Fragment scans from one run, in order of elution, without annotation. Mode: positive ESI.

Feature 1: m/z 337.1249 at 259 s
335.1257   100
335.1880   65
121.0987   41
227.1778   40
234.9992   38
248.2121   38
330.7829   36
211.0954   34
301.1616   34
319.2137   34
221.1088   33
253.1826   33
323.1758   33
279.0640   29

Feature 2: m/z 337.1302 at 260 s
335.1278   100
110.0709   42
279.1660   42
159.1126   41
319.1604   37
165.0861   36
165.1245   36
221.0793   36
311.0645   36
149.0573   34
189.0791   34
235.1303   34
119.0921   32
125.1022   32

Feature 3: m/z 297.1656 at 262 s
107.0490   100
257.2471   46
133.0655   22
258.2494   15
108.0521   15
257.2864   13
275.2552   12
239.2376   10
281.1527   7
146.1299   6
265.2138   6
155.1006   6
219.1738   6
261.1274   6

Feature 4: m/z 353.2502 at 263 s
351.2128   100
351.1732   19
155.0685   11
170.0791   9
262.0890   9
130.0670   8
287.2056   8
97.1023   8
110.9734   8
169.9080   8
201.1611   8
214.9967   8
312.0227   8
314.2285   8

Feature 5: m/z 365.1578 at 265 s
362.3143   100
363.1697   95
139.1096   71
179.1057   63
199.0518   63
143.9964   61
108.0606   58
210.1502   55
363.2623   55
201.0878   53
221.0792   53
311.2084   53
363.2162   53
169.1935   50

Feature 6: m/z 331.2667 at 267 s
149.0588   100
295.2251   53
277.2183   35
113.0949   25
293.2103   17
149.0282   15
150.0623   14
262.1212   14
259.1746   14
329.2048   14
145.0984   13
125.0956   13
167.1421   13
169.1272   13

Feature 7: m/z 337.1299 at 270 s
335.2141   100
184.1228   53
235.0937   51
203.1397   47
207.1376   47
248.0962   47
322.1937   47
335.1230   47
92.0658   45
125.0221   43
236.0091   43
264.0203   43
321.2095   43
105.0725   40

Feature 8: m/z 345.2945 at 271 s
226.2158   100
163.0753   31
227.2204   12
105.0356   11
164.0779   9
327.2056   5
217.2002   5
228.2278   5
98.0547   4
143.0721   4
182.0782   4
109.1006   4
294.2018   4
105.0704   4

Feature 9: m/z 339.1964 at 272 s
337.1065   100
337.2012   34
125.0244   13
158.9296   13
271.1720   13
179.0914   12
283.1130   12
317.2100   11
318.2164   11
109.1027   11
163.0743   11
179.9891   11
183.1315   11
273.1826   11

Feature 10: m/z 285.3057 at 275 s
240.2319   100
241.2342   32
111.1158   9
164.9150   8
183.1718   8
170.0375   7
113.0586   6
229.2381   6
261.2462   6
111.0425   6
124.9888   6
167.1489   6
248.2352   6
265.0888   6

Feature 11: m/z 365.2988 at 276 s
307.2714   100
262.2119   89
126.0538   64
345.1534   34
105.0316   26
264.2174   26
363.2561   26
305.6984   25
321.2808   25
326.0250   25
158.0961   24
240.2318   24
262.0856   24
144.0536   22

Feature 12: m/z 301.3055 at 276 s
240.2328   100
241.2367   16
242.2348   7
299.1794   4
113.0587   3
125.1356   3
258.2511   3
283.1934   3
95.0872   3
223.1773   3
254.1201   3
262.1534   3
124.1191   3
151.8839   3

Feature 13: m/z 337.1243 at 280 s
335.2206   100
335.1847   39
149.0185   29
314.3906   26
128.0503   24
129.1031   24
97.1003   23
215.1016   23
219.1032   23
267.0301   23
305.1425   23
109.1006   22
112.0883   22
123.1133   22

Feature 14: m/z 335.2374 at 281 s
333.2086   100
125.0956   90
106.0386   86
187.1432   86
149.0234   83
149.0612   79
166.0583   79
274.2320   79
172.1075   76
287.0843   76
298.0097   76
207.1377   72
279.2408   69
295.0517   69

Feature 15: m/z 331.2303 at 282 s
149.0585   100
189.1126   46
125.0964   37
171.1006   27
143.1070   24
279.1953   22
105.0334   16
135.0811   15
311.2224   14
313.2025   9
137.0631   9
183.0992   9
295.1905   9
297.2072   9

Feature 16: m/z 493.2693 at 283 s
247.1421   100
143.1031   81
105.0378   75
246.1523   72
285.2781   69
396.2325   69
148.1218   67
309.2108   67
107.0462   64
107.0879   64
286.2965   64
312.1139   64
451.1685   64
97.0435   61

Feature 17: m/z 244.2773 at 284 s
231.0841   100
129.0014   87
209.1512   77
213.0625   74
115.0502   71
143.9725   71
149.9884   71
173.1314   68
189.1164   68
115.9776   64
164.1194   64
226.1751   64
237.0396   64
100.9302   61

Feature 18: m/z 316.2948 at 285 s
280.2630   100
149.0590   30
281.2628   28
301.2108   19
250.2522   17
255.2115   14
105.0342   12
150.0616   12
278.2477   11
298.2734   10
197.1888   10
183.0987   10
262.2466   8
167.1078   7

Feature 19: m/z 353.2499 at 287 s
351.2067   100
221.0705   37
249.1685   37
95.9654   35
100.9582   35
121.0988   35
163.0261   35
191.1104   35
321.2418   35
123.0053   34
237.1101   32
229.1239   31
253.9869   31
301.2151   29

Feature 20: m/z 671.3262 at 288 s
171.1369   100
669.3568   77
668.3632   60
669.2797   55
259.1640   49
293.1696   49
277.2296   47
209.1340   45
245.0463   45
309.2195   45
353.2356   45
125.1000   43
200.1219   41
268.1228   41

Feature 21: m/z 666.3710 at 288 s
649.3025   100
650.3242   56
155.0710   43
353.2262   36
475.2584   26
378.2256   21
298.9921   20
527.3019   20
663.6735   20
469.2430   19
663.4365   19
156.0753   19
172.1258   19
364.1913   18

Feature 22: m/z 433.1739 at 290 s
418.1230   100
183.0283   79
317.0653   79
403.1001   72
375.1541   68
415.2376   68
95.0484   64
342.0672   64
284.0289   62
314.0397   62
417.2802   57
193.1220   55
330.1723   55
369.0792   55

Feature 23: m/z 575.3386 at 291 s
401.2136   100
539.2842   60
387.1984   52
213.1117   48
557.2961   43
383.2078   35
227.1272   34
402.2225   30
369.1889   28
415.2293   24
157.0862   22
388.2063   21
540.2974   21
125.0987   18

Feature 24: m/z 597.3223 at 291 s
595.3365   100
594.3359   63
595.2996   57
312.2404   49
407.2626   49
537.2828   49
227.1269   47
231.1446   47
306.1644   47
491.9137   47
106.0877   45
109.0279   45
140.1033   45
143.0841   45

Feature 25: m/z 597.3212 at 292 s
595.3340   100
484.2538   65
177.1280   62
143.0675   58
525.7463   58
556.2028   58
183.0992   54
468.2228   54
97.1043   52
146.0939   50
209.0823   50
267.0886   50
370.7043   50
425.2554   50

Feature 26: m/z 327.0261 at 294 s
98.9829   100
174.9912   61
285.2785   58
250.9999   18
286.2797   18
267.2686   16
294.2747   16
293.2079   14
252.9961   13
325.1940   13
325.2702   13
209.1053   10
303.2867   10
311.1909   10

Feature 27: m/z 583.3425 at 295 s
581.3343   100
516.2888   77
239.0518   74
129.0849   71
95.0483   69
135.0848   69
231.1506   69
440.1846   69
580.3382   66
126.0625   63
245.1442   63
274.2220   63
371.2210   63
525.8646   63

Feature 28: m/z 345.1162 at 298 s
163.0746   100
105.0339   60
287.0570   25
283.0572   25
121.0652   23
155.0486   21
259.0560   21
135.0444   19
164.0795   19
133.0682   18
269.0469   17
185.0622   16
272.0313   16
312.0558   16

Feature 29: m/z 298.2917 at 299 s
280.2632   100
257.2465   65
281.2644   45
163.0713   27
258.2492   26
275.2559   20
177.1622   18
239.1581   14
262.2512   14
109.1010   13
212.1000   11
240.2372   11
94.0778   11
108.0916   10

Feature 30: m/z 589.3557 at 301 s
401.2170   100
383.2052   92
415.2305   89
227.1284   87
571.3096   84
213.1115   79
553.3007   71
554.3051   40
572.3151   36
416.2372   34
402.2178   30
125.0993   28
397.2268   25
535.2875   25

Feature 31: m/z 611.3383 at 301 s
213.1089   100
570.3594   97
555.3310   94
318.1385   89
199.1206   83
609.3244   83
577.3067   78
203.1342   72
498.5593   72
230.0849   69
459.0788   69
593.3526   69
123.0796   67
125.0944   64

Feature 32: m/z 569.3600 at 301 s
567.3489   100
567.3152   72
361.2530   52
455.1851   52
383.2044   50
567.2634   44
117.0700   41
241.1992   41
550.2220   41
150.0615   39
268.1293   37
527.9915   37
537.3475   37
111.0865   35

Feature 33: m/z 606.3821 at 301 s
401.2180   100
571.3085   62
227.1285   45
415.2310   43
553.3029   33
572.3120   32
383.2049   32
213.1131   27
125.0938   21
402.2248   17
416.2361   15
554.3017   13
245.1397   13
589.3268   13

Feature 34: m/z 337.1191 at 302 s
335.2244   100
335.1233   72
137.0980   42
291.2325   37
297.1523   36
141.9591   33
177.0909   33
167.1464   31
294.2463   31
332.0679   31
257.9981   30
130.0649   28
133.0866   28
146.0939   28

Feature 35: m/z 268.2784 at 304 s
238.2510   100
141.1288   64
171.1099   46
155.1080   45
189.1638   45
214.0764   43
249.1903   43
251.2030   43
233.1164   41
96.0764   39
111.1186   39
233.1527   39
121.0987   37
130.0490   37

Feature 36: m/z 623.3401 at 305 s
621.4015   100
171.0995   72
222.0973   46
609.3301   44
423.2403   43
609.9223   43
153.0793   41
603.3309   39
393.1949   38
600.5607   38
621.3502   38
150.0638   36
223.0999   36
381.2200   36

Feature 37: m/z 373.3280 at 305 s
254.2469   100
255.2530   13
145.1055   8
187.1323   8
278.7311   8
227.1689   7
303.0900   7
97.0611   6
313.2020   6
146.0819   6
191.0719   6
215.0929   6
230.1210   6
317.2312   6

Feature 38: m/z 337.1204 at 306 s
335.2204   100
229.1088   47
308.1541   47
160.1300   45
321.0885   45
190.0729   38
256.1269   38
271.1098   38
301.2159   32
335.1304   25

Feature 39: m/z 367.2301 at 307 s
365.1352   100
273.2647   8
352.2593   7
351.2190   6
111.0886   6
145.1007   6
269.1068   6
349.1504   6
364.9526   6
365.2129   5
239.1582   4

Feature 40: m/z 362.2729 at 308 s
163.0760   100
105.0332   27
164.0757   13
327.2143   12
105.0011   11
107.0841   11
189.1209   9
199.1693   9
308.1574   9
133.1026   9
237.1467   8
233.0815   8
97.0376   7
195.1025   7

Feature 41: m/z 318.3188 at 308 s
316.3201   100
300.2896   50
282.2780   39
301.2943   17
149.0583   9
106.0864   9
229.0275   6
252.2764   6
113.0607   5
115.0523   5
153.1236   5
268.1878   5
298.2635   5
148.0734   5

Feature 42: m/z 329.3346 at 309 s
268.2637   100
269.2656   30
149.0598   14
105.0309   7
270.2740   6
149.0219   6
273.1727   5
95.0910   4
123.1155   4
253.1763   4
277.2095   4
277.2327   4
284.2983   4
285.2041   3

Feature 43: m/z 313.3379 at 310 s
149.0571   100
269.2670   73
149.0228   71
268.2625   69
279.2307   65
105.0326   62
279.2657   47
299.8899   44
106.0877   42
205.0916   42
141.1276   38
248.2153   38
261.2270   38
278.2166   38

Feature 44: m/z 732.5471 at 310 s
318.3014   100
316.3209   34
319.3031   28
437.1951   15
264.2678   9
320.3095   8
300.2872   8
282.2807   7
268.2617   6
270.2806   5
543.2903   5
550.6695   5
137.0677   5
317.3233   5

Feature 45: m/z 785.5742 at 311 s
268.2638   100
371.3276   92
372.3303   29
269.2656   17
373.3327   5
437.1959   3
270.2669   3
438.2086   3
211.2015   3
281.1429   2
783.3735   2
137.1376   2
439.2260   2
374.2917   2

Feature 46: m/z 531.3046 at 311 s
119.0849   100
133.0636   23
263.1273   17
398.2077   15
116.0817   13
243.1017   11
415.2215   10
529.3036   9
127.0780   9
111.0453   8
247.1290   8
366.2316   8
412.7256   8
440.1849   8

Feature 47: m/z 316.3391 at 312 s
149.0601   100
314.3379   49
105.0327   45
150.0616   35
300.2845   27
268.2607   25
95.0871   21
279.2308   21
106.0875   19
120.0973   18
301.6830   18
123.0471   17
281.2437   17
113.0988   17

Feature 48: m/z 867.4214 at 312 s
453.1671   100
454.1671   30
455.1670   18
437.1930   16
415.1940   13
435.2640   8
457.1723   8
685.7758   7
605.4677   7
244.0203   7
292.1288   7
136.1186   7
237.1560   7
832.4968   7

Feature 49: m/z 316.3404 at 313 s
149.0602   100
107.0873   30
105.0315   27
106.0860   24
105.0092   17
143.1102   16
147.1096   15
125.0955   15
150.0632   14
239.2270   14
283.1946   14
296.2343   14
254.2815   14
269.1503   14

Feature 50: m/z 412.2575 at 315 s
177.0909   100
105.0332   38
201.1120   19
178.0948   18
377.1925   16
273.1699   14
119.0860   13
111.0439   11
227.1331   7
178.1322   7
315.2444   7
153.0180   7
409.2094   7
195.0992   6

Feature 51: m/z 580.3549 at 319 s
337.1066   100
335.2188   19
338.1055   17
335.1241   16
199.1660   14
337.1950   13
375.2543   11
543.3097   11
340.1193   10
465.2378   10
219.1533   9
432.7128   9
517.0529   9
267.1569   9

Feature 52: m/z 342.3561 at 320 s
163.0758   100
105.0333   73
115.0752   46
307.1896   28
340.3577   27
325.2056   25
323.3048   19
162.9196   18
289.1810   17
229.1420   17
326.2052   15
116.0805   14
167.0385   14
212.0828   14

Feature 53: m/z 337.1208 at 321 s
335.2186   100
335.1260   30
335.1786   29
229.0818   26
224.0798   25
309.1461   23
97.0984   22
321.0245   22
229.0457   20
273.2178   20
291.2325   20
318.2166   19
148.9894   18
241.1221   18

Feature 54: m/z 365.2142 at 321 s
363.2231   100
337.2143   78
113.0989   75
341.1577   72
269.1494   69
340.0973   69
219.2298   66
249.1027   66
207.0262   63
225.1210   63
243.0989   63
294.1816   63
261.2175   59
238.0893   56

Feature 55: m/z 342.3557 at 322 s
163.0750   100
105.0344   48
340.1101   27
149.0566   19
164.0777   15
340.3539   12
340.2469   11
283.0226   11
307.1939   11
183.0992   10
109.1008   10
244.0762   10
289.1778   9
325.2774   9

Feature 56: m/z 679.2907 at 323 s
365.1341   100
337.1028   66
105.0358   25
366.1396   21
338.1063   17
150.0606   15
177.0935   12
238.1152   11
671.9789   11
672.9866   11
155.1230   11
227.1257   11
283.1498   11
344.1570   11

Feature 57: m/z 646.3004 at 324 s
337.1049   100
149.0598   42
315.1227   19
105.0332   7
150.0635   5
316.1253   4
332.1481   4
333.1517   1

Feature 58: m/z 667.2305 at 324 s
353.0774   100
354.0837   21
355.0756   10
648.5181   7
353.1255   6
223.1623   6
351.2115   6
211.9726   6
647.5160   6
649.3335   5
665.3060   5
245.0648   5
506.6845   5
627.2834   5

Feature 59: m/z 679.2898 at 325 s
365.1373   100
337.1036   58
338.1048   27
366.1356   20
498.6078   12
609.4119   12
250.1736   11
658.4336   10
223.9173   10
249.0962   10
282.1536   10
413.2869   10
484.2141   10
226.1212   10

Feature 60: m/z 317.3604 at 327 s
149.0598   100
105.0324   28
245.2292   15
281.2472   12
150.0653   12
141.1625   9
263.2379   9
167.1420   9
175.1459   9
299.2527   8
95.0857   8
106.0385   7
152.9957   7
161.1318   6

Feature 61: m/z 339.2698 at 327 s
337.1040   100
212.0827   7
337.2375   6
230.0978   5
265.1283   4
143.0912   3
157.9711   3
253.1143   3
97.9701   3
109.0632   3
137.9583   3
184.0176   3
194.0846   3
208.0629   3

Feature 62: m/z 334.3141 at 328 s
149.0599   100
105.0334   45
332.3175   16
281.2448   14
150.0626   12
245.2257   12
300.2618   10
155.1042   8
282.2484   8
299.2547   7
258.2773   7
107.0873   6
189.1693   6
225.1885   6

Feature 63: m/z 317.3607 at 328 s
149.0589   100
150.0630   51
105.0324   32
135.1149   19
263.2303   12
193.1591   11
251.2345   11
253.2522   10
91.0594   10
96.0765   10
163.1505   10
135.0779   9
137.0980   9
139.1479   9

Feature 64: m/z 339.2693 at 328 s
337.1044   100
337.2321   8
258.0714   6
177.9783   5
275.1314   5
107.9635   5
223.1048   5
253.1162   5
315.1263   5
113.0553   4
142.9795   4
211.0619   4
243.0615   4
324.2969   4

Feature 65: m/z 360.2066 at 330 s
163.0757   100
105.0331   27
164.0793   21
322.3072   18
292.2968   8
339.1702   8
269.0546   8
324.3171   8
306.2792   7
150.1418   7
271.2284   7
321.1098   7
323.2296   7
185.1332   7

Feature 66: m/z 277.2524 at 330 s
133.0843   100
151.0959   92
211.9872   58
275.2567   58
154.1711   56
185.1494   56
259.0145   56
191.1461   53
131.0962   47

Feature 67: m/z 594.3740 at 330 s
337.1041   100
338.1094   21
335.2205   12
339.1930   9
339.1148   9
337.2322   7
335.1227   6
311.1195   6
338.1880   4
334.2125   4
280.2209   4
438.1473   3
114.0926   3
283.1565   3

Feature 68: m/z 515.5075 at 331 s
258.2423   100
258.2777   21
259.2432   15
240.2320   11
259.2815   8
261.1087   7
303.1939   6
227.1330   6
166.0071   6
98.0942   5
248.1151   5
267.1958   5
506.2194   5
183.0669   5

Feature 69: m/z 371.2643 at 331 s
171.0995   100
227.1290   90
189.1122   81
125.0963   77
127.1117   73
108.0503   48
199.1359   46
223.2099   46
337.2397   46
285.1304   44
353.2078   44
123.0449   42
369.4344   42
162.1211   38

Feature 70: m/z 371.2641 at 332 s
227.1274   100
125.0966   98
127.1114   96
189.1080   76
268.2677   58
201.1639   49
109.1027   45
165.1296   45
190.1277   44
149.0627   42
334.2488   42
97.1101   40
187.0860   40
189.1721   40

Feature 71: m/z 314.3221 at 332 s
149.0586   100
296.2910   35
150.0647   17
105.0330   16
295.2273   16
297.3000   16
149.0840   10
155.1081   10
217.1564   10
121.0244   10
297.3407   10
109.9871   9
149.0222   9
211.0561   9

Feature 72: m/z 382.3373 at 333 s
365.2896   100
239.1504   40
177.1115   38
133.0856   24
366.2941   23
215.1988   20
151.0948   13
171.1698   12
259.2235   10
194.9249   9
227.1270   9
95.0484   8
195.1206   8
134.0885   7

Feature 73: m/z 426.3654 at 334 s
409.3168   100
133.0862   37
283.1771   32
177.1121   26
341.1305   26
410.3192   25
259.2235   24
305.1102   24
215.2014   20
359.1412   15
221.1397   13
229.1434   11
382.1512   11
364.1433   10

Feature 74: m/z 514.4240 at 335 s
497.3679   100
177.1108   27
133.0882   23
371.2327   22
498.3748   21
215.1995   14
499.3885   13
259.2260   12
263.2364   11
283.1748   10
221.1355   9
135.0987   9
135.0802   8
321.1562   8

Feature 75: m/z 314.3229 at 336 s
296.2936   100
149.0598   56
266.2867   15
297.2983   14
105.0331   11
312.3256   8
150.0614   8
278.2841   6
294.2199   6
279.2357   5
267.2876   5
203.1198   4
295.2271   4
189.1638   4

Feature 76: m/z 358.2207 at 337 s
191.1065   100
163.0748   23
161.0964   20
105.0321   10
135.0814   9
192.1095   9
356.3518   8
107.0475   7
281.1575   6
105.0704   5
197.0930   5
222.1062   5
208.0743   3
129.0939   3

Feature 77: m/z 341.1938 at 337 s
191.1070   100
163.0751   44
133.0650   19
173.0961   19
192.1089   17
135.0801   16
325.1394   15
105.0312   10
147.0788   9
161.0977   6
136.0854   6
95.0483   6
339.1102   6
160.0862   5

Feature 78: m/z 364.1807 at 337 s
362.1640   100
165.0861   92
157.1176   88
136.9234   85
242.2284   85
341.1331   85
105.0785   81
362.2359   77
233.0679   73
349.2047   69

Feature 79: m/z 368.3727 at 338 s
366.1392   100
282.2732   34
152.0603   26
110.0705   24
205.1965   23
197.1099   22
278.2069   22
365.1403   22
99.0416   21
102.0900   21
113.0967   21
120.1010   21
333.2695   21
184.0689   20

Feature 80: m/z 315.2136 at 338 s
149.0607   100
187.1080   58
279.2262   31
149.0220   27
105.0341   24
296.2998   19
297.2927   17
173.0965   14
269.1839   12
139.1120   11
313.2314   11
109.0985   11
155.1045   10
141.0698   10

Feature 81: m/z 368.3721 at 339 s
106.0488   100
366.1405   98
277.2229   80
153.0991   72
91.0519   65
149.1334   65
227.1283   60
141.1147   58
331.1845   58
347.1695   58
364.2253   58
131.0872   55
331.0832   55
334.2488   55

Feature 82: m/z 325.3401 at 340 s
285.2779   100
267.2654   39
303.2837   33
123.1133   23
109.0986   23
286.2829   22
97.0769   20
201.1856   20
304.2993   19
142.9415   18
103.0767   16
281.2985   16
141.0998   14
142.0563   14

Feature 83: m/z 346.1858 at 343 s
344.3516   100
119.0482   15
163.0751   14
164.0770   10
308.8559   8
105.0317   8
311.2259   8
125.0977   7
150.0590   7
274.2680   7
291.1814   7
123.0780   7
269.2112   7
343.8029   7

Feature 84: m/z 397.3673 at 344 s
296.2957   100
297.2960   26
133.0878   11
345.2015   9
395.2752   9
239.2548   7
116.0741   7
95.0852   7
298.3027   7
337.2360   7
299.0986   6
227.1389   6
381.3017   6
233.1135   6

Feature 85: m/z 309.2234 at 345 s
193.1227   100
194.1252   12
267.1517   10
293.2061   9
187.0780   8
292.1985   8
123.0425   7
245.1895   7
291.1932   7
95.0484   5
154.0946   5
239.9997   5
107.0915   4
147.1146   4

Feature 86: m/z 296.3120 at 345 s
257.2456   100
275.2581   67
117.0894   51
159.0751   49
238.2258   47
256.0475   42
179.0835   40
239.2457   40
125.0956   38
237.2208   38
159.1328   36
175.1438   36
249.2251   36
109.0996   35

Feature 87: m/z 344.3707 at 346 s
163.0759   100
105.0322   81
164.0792   24
251.1665   17
102.0920   13
115.0545   13
106.0344   12
233.1925   12
342.3576   10

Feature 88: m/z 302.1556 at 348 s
163.0760   100
105.0338   30
164.0771   23
285.2791   12
144.0776   6
106.0311   5
214.0329   5
165.0847   5
147.1122   4
113.0557   4
130.0922   4
187.0698   4
245.9029   4
255.1765   4

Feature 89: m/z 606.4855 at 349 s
337.1079   100
597.9374   94
598.4395   40
604.7090   39
598.9405   35
560.4847   35
338.1071   31
365.1357   31
603.3026   31
599.4395   29
481.2571   27
296.3304   25
468.3261   25
340.3615   24

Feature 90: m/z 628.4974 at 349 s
619.9589   100
620.4512   86
365.1360   61
560.4766   61
591.3639   61
227.1985   60
372.3464   58
416.3751   58
626.9303   52
626.4210   47
268.1750   45
458.1123   45
561.3113   44
98.9863   42

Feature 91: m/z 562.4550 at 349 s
553.9098   100
554.4105   50
556.9982   13
554.9020   13
340.3543   12
385.2252   11
555.4144   11
519.0026   11
556.6655   11
560.6857   10
360.3123   10
227.1980   9
338.1057   9
430.3916   9

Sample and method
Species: Homo sapiens
Mass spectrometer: maXis
Material: skin swab
Dataset: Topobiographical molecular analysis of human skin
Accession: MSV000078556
